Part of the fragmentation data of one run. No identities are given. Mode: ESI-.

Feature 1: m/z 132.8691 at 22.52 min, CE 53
strong (>30%): 132.8691
medium (5-30%): 52.3578 81.8022 109.6949 86.1744
weak (<5%): 51.0777

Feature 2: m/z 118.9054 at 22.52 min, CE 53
strong (>30%): 85.5027 74.2462 115.6407 77.3734 70.9193 74.7749 70.8253 74.7345 70.1105

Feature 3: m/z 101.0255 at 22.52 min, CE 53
strong (>30%): 80.5373 62.9267 62.5566 60.3065 65.8243 51.1162

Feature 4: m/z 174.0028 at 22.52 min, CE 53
strong (>30%): 61.9883
medium (5-30%): 91.9744 143.8315 160.9865 94.0129

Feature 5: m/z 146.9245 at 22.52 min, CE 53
strong (>30%): 61.9883
medium (5-30%): 89.0251 87.9256
weak (<5%): 102.9500 53.9318 104.9733

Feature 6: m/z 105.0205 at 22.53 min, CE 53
strong (>30%): 79.6551 98.1982 89.0987 84.7047 91.3685 90.3169 51.9058

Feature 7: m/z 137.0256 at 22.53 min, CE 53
strong (>30%): 93.0355
medium (5-30%): 58.6283 132.3335 59.5767 68.8471 50.6296

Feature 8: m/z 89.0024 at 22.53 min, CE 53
strong (>30%): 71.0139 87.0093
medium (5-30%): 72.9931

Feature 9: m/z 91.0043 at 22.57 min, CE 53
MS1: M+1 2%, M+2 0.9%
strong (>30%): 85.0801 59.0480 88.3592

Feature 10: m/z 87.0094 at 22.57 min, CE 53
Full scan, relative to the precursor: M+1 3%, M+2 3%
strong (>30%): 87.0095
medium (5-30%): 67.1608 54.5750

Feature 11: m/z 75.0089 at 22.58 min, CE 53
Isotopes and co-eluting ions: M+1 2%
strong (>30%): 75.0089
medium (5-30%): 71.9589 59.2704 54.7571 73.0879 71.0797 60.4993 51.3666

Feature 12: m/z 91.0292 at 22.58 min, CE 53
strong (>30%): 91.0295
medium (5-30%): 80.9110 51.0172

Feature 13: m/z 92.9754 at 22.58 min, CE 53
strong (>30%): 69.8352 64.0068 83.5963 90.4759 64.6026 65.0203

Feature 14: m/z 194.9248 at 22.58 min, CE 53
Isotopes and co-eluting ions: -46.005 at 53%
strong (>30%): 149.9102 137.7164 90.3215 118.0880 97.3282 69.1687 59.8142 68.0428 51.6209

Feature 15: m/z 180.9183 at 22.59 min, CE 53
strong (>30%): 135.5842 91.2623

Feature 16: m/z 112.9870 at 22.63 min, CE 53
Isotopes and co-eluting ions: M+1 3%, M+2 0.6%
strong (>30%): 68.9958
medium (5-30%): 108.9472 50.9703 55.9144 53.9408

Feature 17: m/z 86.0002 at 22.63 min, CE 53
strong (>30%): 86.0001 83.2967 68.4303 50.1715 52.4509

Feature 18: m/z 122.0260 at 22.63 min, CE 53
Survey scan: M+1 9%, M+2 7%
strong (>30%): 94.0303 61.9883 122.0266 91.9746

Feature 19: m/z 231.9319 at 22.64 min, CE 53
strong (>30%): 203.6119 123.5724 66.5503 81.8353 59.0386 52.3554 57.2539 52.8513

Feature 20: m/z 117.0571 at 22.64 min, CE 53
strong (>30%): 103.5605 83.7626 115.1044 67.7182 56.6218 101.7342 65.8779

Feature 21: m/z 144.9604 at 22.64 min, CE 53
strong (>30%): 133.2221 67.7652 110.5095 74.1355 61.5569 104.2441 61.5396 61.3612

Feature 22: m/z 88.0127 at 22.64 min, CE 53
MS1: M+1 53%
strong (>30%): 51.4194 50.4907

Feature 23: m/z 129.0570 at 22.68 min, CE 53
strong (>30%): 84.9436 65.0336 60.1184 55.0958

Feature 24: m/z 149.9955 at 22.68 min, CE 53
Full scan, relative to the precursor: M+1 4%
strong (>30%): 149.9955 100.9187 129.0297 65.0651

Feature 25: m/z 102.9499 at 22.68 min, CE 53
strong (>30%): 59.0137
medium (5-30%): 73.0297 87.9261

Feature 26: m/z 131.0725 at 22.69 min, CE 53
strong (>30%): 131.0725 85.0664 52.9805 91.0172

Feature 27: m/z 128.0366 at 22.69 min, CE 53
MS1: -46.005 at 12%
strong (>30%): 128.0363 93.0478 73.9435 97.1115

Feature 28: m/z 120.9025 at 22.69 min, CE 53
strong (>30%): 100.0864 84.9850 57.8927 53.0241

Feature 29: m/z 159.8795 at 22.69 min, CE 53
strong (>30%): 57.9755 85.1194 57.9903 51.9238

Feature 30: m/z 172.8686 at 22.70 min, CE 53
strong (>30%): 128.8793 155.9075 92.4173 109.2880 67.5184 107.5402 53.4423 56.4296 50.8418

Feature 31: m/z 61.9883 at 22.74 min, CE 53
strong (>30%): 61.9882

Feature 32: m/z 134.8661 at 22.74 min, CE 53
strong (>30%): 134.8666
medium (5-30%): 117.1455 51.8859 102.5588 83.7429 67.7519 63.8760 50.8493

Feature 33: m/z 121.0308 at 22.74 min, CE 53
strong (>30%): 121.0307
medium (5-30%): 111.5079 83.7241 60.1132 55.4867

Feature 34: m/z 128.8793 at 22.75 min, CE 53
strong (>30%): 84.9438 128.8795 68.9708 121.0195

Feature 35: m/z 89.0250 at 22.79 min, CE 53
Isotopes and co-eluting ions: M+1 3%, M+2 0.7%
strong (>30%): 89.0251
weak (<5%): 71.0139 87.0093

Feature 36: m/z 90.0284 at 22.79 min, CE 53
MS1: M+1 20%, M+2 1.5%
strong (>30%): 90.0285
medium (5-30%): 66.9395
weak (<5%): 78.5848 87.6908 70.0688 51.7364

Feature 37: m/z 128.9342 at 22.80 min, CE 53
strong (>30%): 84.9437 82.2849 79.3997
medium (5-30%): 60.7003

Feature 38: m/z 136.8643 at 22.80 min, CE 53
strong (>30%): 136.8638 93.0355
medium (5-30%): 122.3032 72.7405 89.5494 66.9642 76.6357

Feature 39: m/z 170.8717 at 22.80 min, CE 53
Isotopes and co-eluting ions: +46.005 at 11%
strong (>30%): 126.8825
medium (5-30%): 117.4676 148.4169 117.4761 60.1574 59.8842 59.6702

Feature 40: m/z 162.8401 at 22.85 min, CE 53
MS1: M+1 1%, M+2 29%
strong (>30%): 162.8405
medium (5-30%): 139.2144 137.3770 61.4919 88.9976 66.1793 77.5693 55.0383

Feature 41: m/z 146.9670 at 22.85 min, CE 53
strong (>30%): 61.9882 87.9259 102.9498
medium (5-30%): 123.9478 58.9588 103.9211 105.9373

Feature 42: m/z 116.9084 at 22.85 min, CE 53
strong (>30%): 99.9265 66.0507 65.9847 56.0730 59.0134

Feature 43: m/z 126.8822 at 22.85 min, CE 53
strong (>30%): 126.8824 82.9465
medium (5-30%): 72.1722 87.7215 69.0599

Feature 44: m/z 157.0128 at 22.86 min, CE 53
strong (>30%): 89.0251 155.3559 57.9059

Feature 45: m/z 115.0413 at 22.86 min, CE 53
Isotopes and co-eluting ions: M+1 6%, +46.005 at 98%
strong (>30%): 100.7985 62.7756 58.0786 54.1556 69.3999

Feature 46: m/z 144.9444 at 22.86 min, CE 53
strong (>30%): 87.9259 121.5294 104.7902 63.7913 52.9560 50.7425

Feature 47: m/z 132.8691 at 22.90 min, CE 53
strong (>30%): 132.8693
medium (5-30%): 61.1326 113.0785 82.3486 63.8158 106.1897 63.8195 71.1748

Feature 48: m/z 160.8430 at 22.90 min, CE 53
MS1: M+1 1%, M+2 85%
strong (>30%): 160.8430
medium (5-30%): 59.0137 157.6428 80.8320 53.4522 69.7473 122.7351 51.6696 51.6229

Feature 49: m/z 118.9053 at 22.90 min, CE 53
strong (>30%): 66.3600 67.6543

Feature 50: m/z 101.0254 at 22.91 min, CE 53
strong (>30%): 63.6219 60.6021

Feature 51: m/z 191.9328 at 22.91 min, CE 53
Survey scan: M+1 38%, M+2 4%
strong (>30%): 116.0317 104.9493 73.9161 71.0214

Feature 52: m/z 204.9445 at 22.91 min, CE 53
strong (>30%): 59.0136 141.0934 178.7796 82.9835 57.0516 72.9655

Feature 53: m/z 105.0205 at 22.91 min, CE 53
strong (>30%): 91.9732 63.9398 67.2250 83.0027 87.6169 60.8266 54.2146

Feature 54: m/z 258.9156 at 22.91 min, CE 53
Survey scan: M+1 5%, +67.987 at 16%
strong (>30%): 143.9513 106.9356 72.5300 131.8769 108.6124 54.2439 70.1315 68.4443 53.4152

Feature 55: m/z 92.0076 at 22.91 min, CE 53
strong (>30%): 86.2909 54.1140 66.1537 53.1020

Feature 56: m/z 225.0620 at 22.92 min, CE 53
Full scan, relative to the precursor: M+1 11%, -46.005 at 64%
strong (>30%): 81.6328 207.8681 101.1285 72.1348 163.9405 210.2970 69.4113 54.3333

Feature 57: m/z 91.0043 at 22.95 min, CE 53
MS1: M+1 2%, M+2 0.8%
strong (>30%): 78.3612 62.6254 57.2329 50.8491 63.4515

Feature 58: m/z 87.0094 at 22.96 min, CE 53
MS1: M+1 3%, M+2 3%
strong (>30%): 87.0093
medium (5-30%): 64.3582 75.4773 65.6262 54.7419 55.7312 52.0355 59.8916

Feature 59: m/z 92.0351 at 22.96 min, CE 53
strong (>30%): 92.0352
medium (5-30%): 79.6063 62.9283 55.3549
weak (<5%): 57.2051

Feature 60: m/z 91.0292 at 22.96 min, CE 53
strong (>30%): 91.0294
medium (5-30%): 72.3332 64.0345 56.9734

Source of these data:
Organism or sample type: Rattus norvegicus
MS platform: Thermo Q Exactive Orbitrap
Sample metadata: material: serum; health: chronic social isolation (depression model); treatment: vehicle (saline); time: 3 weeks treatment; chromatography: HILIC; SeQuant ZIC-HILIC (150 x 2.1mm,5um); group: Chronic social isolation
Title: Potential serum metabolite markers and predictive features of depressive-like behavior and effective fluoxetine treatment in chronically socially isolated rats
